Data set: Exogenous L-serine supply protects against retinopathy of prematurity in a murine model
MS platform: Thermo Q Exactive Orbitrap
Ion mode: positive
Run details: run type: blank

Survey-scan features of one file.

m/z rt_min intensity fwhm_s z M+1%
276.1544 13.70 1.5e4 33 - -
88.4586 13.70 6.0e3 30 - -
284.0316 13.72 6.9e3 19 - -
262.1387 13.72 6.8e3 51 - -
206.0545 13.75 2.6e4 25 - -
184.1179 13.75 9.6e3 17 - -
78.3581 13.75 7.3e3 7 - -
303.1765 13.75 7.1e3 10 - -
144.1380 13.75 5.9e3 11 - -
145.0131 13.77 3.1e4 24 - -
199.1421 13.77 9.6e3 28 - -
206.0240 13.77 8.4e3 28 - -
124.1119 13.77 6.5e3 94 - -
111.1169 13.77 6.3e3 21 - -
171.0992 13.77 5.9e3 22 - -
225.1953 13.77 5.6e3 17 - -
153.0905 13.77 5.6e3 40 - -
142.0860 13.77 5.5e3 51 - -
227.1130 13.79 1.8e4 15 - -
466.0122 13.79 1.1e4 16 - -
134.0809 13.79 8.4e3 76 - -
194.1016 13.79 7.3e3 135 - -
200.0578 13.79 7.2e3 57 - -
94.0655 13.79 6.8e3 88 - -
200.0730 13.79 6.6e3 68 - -
122.0079 13.81 7.4e3 17 - -
114.1113 13.81 5.8e3 65 - -
112.0758 13.84 5.7e3 7 - -
279.2310 13.84 5.7e3 12 - -
223.0740 13.86 2.8e4 14 - -
243.0732 13.86 1.6e4 25 - -
147.1124 13.86 8.5e3 210 - -
110.0601 13.86 7.0e3 29 - -
235.1684 13.86 6.4e3 84 - -
360.8571 13.86 6.1e3 15 - -
212.1637 13.86 5.6e3 25 - -
444.0304 13.88 3.8e4 18 - -
246.1552 13.88 3.6e4 66 - -
232.1396 13.88 2.3e4 75 - -
146.9478 13.88 1.4e4 11 - -
245.0557 13.88 1.2e4 12 - -
176.0912 13.88 6.4e3 83 - -
122.0566 13.88 6.3e3 94 - -
204.1336 13.88 6.1e3 32 - -
303.1177 13.88 5.7e3 16 - -
296.9605 13.88 5.6e3 10 - -
262.1500 13.91 1.2e4 55 - -
145.0968 13.91 7.3e3 74 - -
182.1645 13.91 6.9e3 11 - -
78.3578 13.91 6.3e3 35 - -
265.0550 13.93 8.8e3 23 - -
147.0759 13.93 5.8e3 18 - -
74.1085 13.95 8.7e3 158 - -
134.1173 13.95 6.0e3 40 - -
132.0765 13.97 5.5e3 15 - -
164.9295 14.00 2.1e4 205 - -
75.0558 14.02 6.2e3 14 - -
244.1899 14.04 8.4e3 116 - -
234.1440 14.04 6.3e3 26 - -
284.3301 14.04 6.2e3 35 - -
221.8638 14.04 6.2e3 78 - -
218.1492 14.07 3.0e4 58 - -
236.9973 14.07 1.0e4 107 - -
401.1391 14.07 7.3e3 22 - -
147.0548 14.07 5.9e3 37 - -
340.8832 14.07 5.9e3 15 - -
313.0332 14.09 1.4e4 8 - -
352.0417 14.09 8.5e3 12 - -
136.0754 14.09 6.6e3 15 - -
162.0756 14.09 5.8e3 15 - -
150.1120 14.09 5.7e3 33 - -
865.2912 14.09 5.6e3 12 - -
330.0597 14.11 1.6e4 11 - -
116.0818 14.11 7.9e3 220 - -
232.1648 14.11 7.7e3 70 - -
288.2020 14.11 7.6e3 194 - -
292.1200 14.11 6.7e3 12 - -
295.0228 14.11 6.1e3 8 - -
375.1176 14.11 5.7e3 7 - -
250.0926 14.13 1.9e4 25 - -
298.0958 14.13 9.0e3 36 - -
331.0629 14.13 8.2e3 51 - -
74.0855 14.13 7.7e3 14 - -
148.0963 14.13 7.0e3 154 - -
252.9963 14.13 6.9e3 84 - -
360.8574 14.13 6.1e3 15 - -
112.0951 14.13 5.9e3 29 - -
273.0392 14.13 5.6e3 10 - -
177.1268 14.16 6.8e3 204 - -
123.0803 14.16 5.9e3 50 - -
169.1330 14.18 6.9e3 244 - -
82.0656 14.18 6.2e3 11 - -
72.0449 14.20 7.3e3 68 - -
187.1434 14.20 6.8e3 75 - -
145.0132 14.23 3.4e4 25 - -
141.0655 14.23 6.2e3 15 - -
182.1646 14.23 6.1e3 29 - -
73.0766 14.25 7.2e3 30 - -
365.0473 14.27 1.1e4 161 - -
371.6030 14.27 1.0e4 8 - -
78.3571 14.32 6.3e3 13 - -
236.8985 14.34 1.3e4 84 - -
184.0599 14.34 7.5e3 39 - -
242.1045 14.34 7.2e3 39 - -
379.2367 14.34 6.7e3 32 - -
180.9033 14.37 8.8e3 119 - -
144.9506 14.39 3.2e4 19 - -
200.0578 14.39 6.0e3 17 - -
146.9477 14.41 1.4e4 29 - -
74.0853 14.41 8.6e3 41 - -
322.8464 14.41 7.6e3 25 - -
122.0079 14.41 7.1e3 30 - -
96.9955 14.41 7.0e3 95 - -
382.3151 14.41 6.7e3 70 - -
100.0396 14.44 6.8e3 17 - -
170.1534 14.44 5.7e3 14 - -
303.1177 14.44 5.6e3 8 - -
229.1427 14.46 7.7e3 187 - -
144.9496 14.48 2.7e4 12 - -
222.0241 14.48 6.3e3 84 - -
221.8639 14.48 5.6e3 43 - -
298.9017 14.53 1.9e4 196 - -
288.2747 14.53 9.2e3 108 - -
129.1020 14.55 4.1e4 101 - -
292.1201 14.55 5.7e3 21 - -
110.0601 14.55 5.6e3 41 - -
242.9065 14.57 8.7e3 197 - -
164.1358 14.57 6.1e3 96 - -
145.0140 14.60 2.7e4 5 - -
183.1008 14.60 5.9e3 73 - -
84.6759 14.62 6.5e3 26 - -
243.2059 14.62 5.7e3 26 - -
150.0545 14.62 5.5e3 85 - -
144.9502 14.64 2.9e4 10 - -
750.5603 14.67 8.6e3 170 - -
181.1216 14.67 6.0e3 12 - -
224.0478 14.67 5.6e3 34 - -
78.3577 14.69 6.9e3 46 - -
145.0131 14.71 3.0e4 23 - -
73.0847 14.71 1.1e4 185 - -
282.0508 14.71 7.2e3 18 - -
184.1802 14.71 6.4e3 25 - -
88.4585 14.71 6.2e3 102 - -
225.1953 14.71 6.1e3 80 - -
172.1690 14.71 5.8e3 80 - -
332.9515 14.73 6.2e3 68 - -
231.0651 14.73 5.6e3 22 - -
158.1647 14.76 9.1e3 119 - -
161.0956 14.76 7.9e3 313 - -
180.0437 14.76 5.7e3 14 - -
208.9901 14.78 8.2e3 77 - -
213.0726 14.78 5.6e3 34 - -
175.1436 14.80 5.6e3 19 - -
464.0802 14.83 2.6e4 10 - -
140.0815 14.83 6.4e3 47 - -
601.1937 14.85 1.1e4 22 - -
150.0262 14.85 6.3e3 8 - -
137.0455 14.85 6.1e3 74 - -
122.0079 14.85 5.8e3 27 - -
279.1005 14.87 6.4e3 43 - -
433.3301 14.92 6.1e3 59 - -
399.3458 14.92 5.7e3 40 - -
286.1127 14.92 5.5e3 21 - -
396.9149 14.94 1.2e4 136 - -
194.1016 14.94 6.2e3 45 - -
124.1119 14.94 6.2e3 61 - -
112.0758 14.94 6.0e3 70 - -
142.0860 14.94 5.8e3 34 - -
220.9900 14.96 1.2e4 143 - -
164.9950 14.96 6.2e3 36 - -
300.8840 14.99 5.7e3 23 - -
235.1684 15.01 7.6e3 76 - -
130.9326 15.01 6.2e3 16 - -
100.0396 15.03 6.9e3 29 - -
177.9570 15.03 6.2e3 30 - -
299.2571 15.06 6.5e3 54 - -
400.8863 15.06 5.7e3 33 - -
162.9286 15.08 1.4e4 148 - -
183.1010 15.08 5.8e3 16 - -
179.9773 15.08 5.6e3 21 - -
136.0754 15.10 6.1e3 47 - -
382.8757 15.10 5.8e3 23 - -
103.0868 15.12 1.2e4 33 - -
140.9587 15.12 1.0e4 135 - -
145.0967 15.12 5.6e3 19 - -
84.6746 15.15 7.2e3 36 - -
159.1123 15.15 6.6e3 50 - -
107.0897 15.17 6.7e3 25 - -
140.0209 15.19 5.6e3 15 - -
274.2730 15.19 5.6e3 61 - -
256.9478 15.22 3.4e4 15 - -
261.9032 15.22 2.0e4 18 - -
283.8851 15.22 1.2e4 16 - -
204.0431 15.22 6.5e3 41 - -
239.9214 15.24 7.3e3 16 - -
371.1615 15.24 7.1e3 146 - -
250.0854 15.24 6.1e3 16 - -
182.1646 15.24 5.6e3 29 - -
144.9502 15.26 2.8e4 27 - -
146.9476 15.26 1.3e4 29 - -
